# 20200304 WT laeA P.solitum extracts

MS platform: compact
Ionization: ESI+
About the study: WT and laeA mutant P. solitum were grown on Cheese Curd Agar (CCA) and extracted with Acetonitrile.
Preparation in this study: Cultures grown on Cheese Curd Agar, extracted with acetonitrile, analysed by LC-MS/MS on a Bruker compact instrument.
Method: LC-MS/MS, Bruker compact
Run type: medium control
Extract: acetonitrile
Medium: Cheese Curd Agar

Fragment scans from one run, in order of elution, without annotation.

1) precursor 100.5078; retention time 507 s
mz RelativeIntensity
95.954 0.80
97.935 1.00

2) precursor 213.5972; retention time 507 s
mz RelativeIntensity
95.087 0.11
125.004 0.08
131.930 1.00
132.928 0.07
133.925 0.53
138.983 0.09
141.000 0.09
149.937 0.40
151.936 0.10
152.991 0.12
156.992 0.09
174.130 0.08
199.011 0.08
199.041 0.08

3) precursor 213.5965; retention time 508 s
mz RelativeIntensity
108.909 0.09
112.969 0.14
113.962 0.13
114.982 0.14
119.088 0.23
124.898 0.10
128.061 0.10
131.929 1.00
133.928 0.57
144.961 0.15
145.002 0.10
149.938 0.23
151.934 0.17
167.089 0.11

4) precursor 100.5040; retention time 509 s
mz RelativeIntensity
94.942 0.48
96.009 1.00
98.959 0.82

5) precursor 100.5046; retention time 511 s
mz RelativeIntensity
94.940 0.58
96.962 0.64
97.932 0.74
97.952 0.64
98.961 1.00

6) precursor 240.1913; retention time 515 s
mz RelativeIntensity
95.091 0.26
96.088 0.20
97.015 0.18
111.043 0.20
112.957 1.00
113.966 0.27
114.956 0.13
114.973 0.15
116.987 0.13
128.948 0.25
130.965 0.52
148.973 0.26
158.941 0.18
207.029 0.15

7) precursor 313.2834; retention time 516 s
mz RelativeIntensity
95.084 0.06
97.969 0.10
105.038 0.06
113.962 0.08
131.938 0.06
133.927 0.07
135.969 0.07
141.958 0.06
156.885 0.06
202.895 0.11
207.027 0.10
225.047 0.11
269.259 0.12
313.284 1.00

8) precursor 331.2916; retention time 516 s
mz RelativeIntensity
136.068 0.08
172.862 0.19
190.874 0.52
191.868 0.08
200.870 0.30
201.869 0.09
208.881 0.20
218.873 0.25
226.211 0.09
226.893 0.12
256.863 0.08
270.242 1.00
271.247 0.20
281.906 0.13

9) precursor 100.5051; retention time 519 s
mz RelativeIntensity
98.947 0.34
98.961 0.53
98.982 1.00

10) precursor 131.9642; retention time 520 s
mz RelativeIntensity
96.007 0.26
97.009 1.00
98.005 0.56
105.015 0.15
106.015 0.11
113.963 0.73
115.963 0.74
116.971 0.29
117.959 0.34
118.970 0.14
121.964 0.21
122.964 0.28
124.964 0.29
126.964 0.26

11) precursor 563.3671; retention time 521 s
mz RelativeIntensity
95.107 0.06
115.962 0.08
311.958 0.06
317.906 0.08
323.094 0.07
347.746 0.07
371.262 0.08
397.856 0.07
407.679 0.06
407.754 0.06
431.202 0.06
447.807 0.07
502.217 0.07
563.372 1.00

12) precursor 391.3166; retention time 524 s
mz RelativeIntensity
97.966 0.06
115.962 0.08
149.025 0.17
184.010 0.06
223.059 0.07
225.043 0.08
227.043 0.06
227.199 0.06
232.926 0.06
265.895 0.06
270.243 1.00
271.249 0.28
338.858 0.06
388.724 0.05

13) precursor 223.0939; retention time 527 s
mz RelativeIntensity
95.973 0.08
97.969 1.00
113.963 0.23
116.971 0.07
118.943 0.07
121.031 0.11
126.967 0.08
128.935 0.08
141.957 0.12
149.023 0.68
150.026 0.07
191.002 0.10
207.032 0.06
209.011 0.11

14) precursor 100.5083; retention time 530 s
mz RelativeIntensity
97.928 0.64
98.988 1.00

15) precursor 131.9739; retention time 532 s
mz RelativeIntensity
97.008 0.23
98.970 0.15
99.946 0.21
113.963 0.30
115.961 0.52
116.971 0.65
117.959 0.40
118.968 0.24
122.961 0.44
123.955 0.13
124.966 0.28
125.958 0.20
126.965 1.00
128.965 0.27

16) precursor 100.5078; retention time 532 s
mz RelativeIntensity
95.956 0.54
98.962 1.00

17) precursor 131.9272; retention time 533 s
mz RelativeIntensity
98.962 0.17
99.947 0.17
101.952 0.15
108.911 0.17
113.961 0.70
115.965 0.55
116.973 1.00
117.958 0.23
118.966 0.31
121.966 0.18
124.964 0.25
125.963 0.17
126.967 0.79
128.961 0.40

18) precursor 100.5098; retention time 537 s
mz RelativeIntensity
95.954 0.66
97.932 1.00
98.953 0.67
98.982 0.96

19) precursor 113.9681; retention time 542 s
mz RelativeIntensity
94.941 0.18
97.927 0.19
97.953 0.34
98.008 0.46
99.950 0.30
100.958 0.96
102.010 0.48
102.961 0.21
103.063 0.24
103.952 0.26
104.955 0.23
105.020 0.26
107.946 1.00
109.971 0.20

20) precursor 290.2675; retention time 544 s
mz RelativeIntensity
110.087 0.13
113.971 0.15
115.960 1.00
119.929 0.12
130.034 0.18
133.969 0.28
136.079 0.17
180.964 0.12
190.884 0.16
191.916 0.12
204.911 0.13
208.884 0.19
242.247 0.77
243.248 0.18

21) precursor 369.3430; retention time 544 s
mz RelativeIntensity
131.927 0.09
142.160 0.45
192.879 0.07
193.947 0.07
201.866 0.20
210.187 1.00
219.869 0.07
246.903 0.08
266.996 0.09
274.921 0.08
277.896 0.10
282.879 0.08
299.060 0.07
325.810 0.07

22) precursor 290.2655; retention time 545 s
mz RelativeIntensity
113.961 0.26
115.959 1.00
118.087 0.13
128.943 0.13
131.973 0.13
133.965 0.16
172.861 0.15
190.871 0.18
200.868 0.10
208.940 0.14
216.910 0.15
232.830 0.10
242.251 0.29
243.251 0.17

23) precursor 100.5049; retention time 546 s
mz RelativeIntensity
95.955 0.56
98.940 0.65
98.990 1.00

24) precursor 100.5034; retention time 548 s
mz RelativeIntensity
95.962 0.60
98.961 1.00

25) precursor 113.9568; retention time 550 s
mz RelativeIntensity
95.000 0.10
96.097 0.11
97.009 0.22
97.977 0.12
98.006 1.00
98.035 0.11
98.949 0.17
99.003 0.27
100.958 0.32
105.014 0.29
107.011 0.18
108.008 0.15
111.946 0.13
112.023 0.14

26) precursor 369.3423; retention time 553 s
mz RelativeIntensity
151.151 0.05
161.137 0.07
171.980 0.05
190.874 0.05
196.167 1.00
197.170 0.15
200.879 0.05
210.184 0.07
213.203 0.10
214.199 0.06
219.871 0.06
241.879 0.08
267.005 0.08
285.008 0.09

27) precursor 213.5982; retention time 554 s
mz RelativeIntensity
95.084 0.13
105.072 0.13
108.913 0.21
116.968 0.08
118.911 0.10
130.933 0.10
131.930 1.00
132.933 0.10
133.927 0.74
149.940 0.31
151.937 0.14
154.978 0.08
159.002 0.11
163.950 0.10

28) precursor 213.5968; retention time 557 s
mz RelativeIntensity
96.972 0.12
108.912 0.11
110.070 0.09
118.906 0.08
126.987 0.16
130.978 0.10
131.930 1.00
132.957 0.09
133.927 0.63
138.981 0.08
138.994 0.08
142.976 0.08
149.941 0.18
151.938 0.10

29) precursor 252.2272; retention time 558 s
mz RelativeIntensity
96.085 0.07
105.069 0.09
107.083 0.16
110.075 0.15
112.966 0.12
113.964 0.17
115.959 1.00
116.958 0.09
118.074 0.07
119.084 0.09
131.967 0.08
133.972 0.37
171.100 0.07
224.921 0.07

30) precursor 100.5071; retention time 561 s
mz RelativeIntensity
95.951 1.00
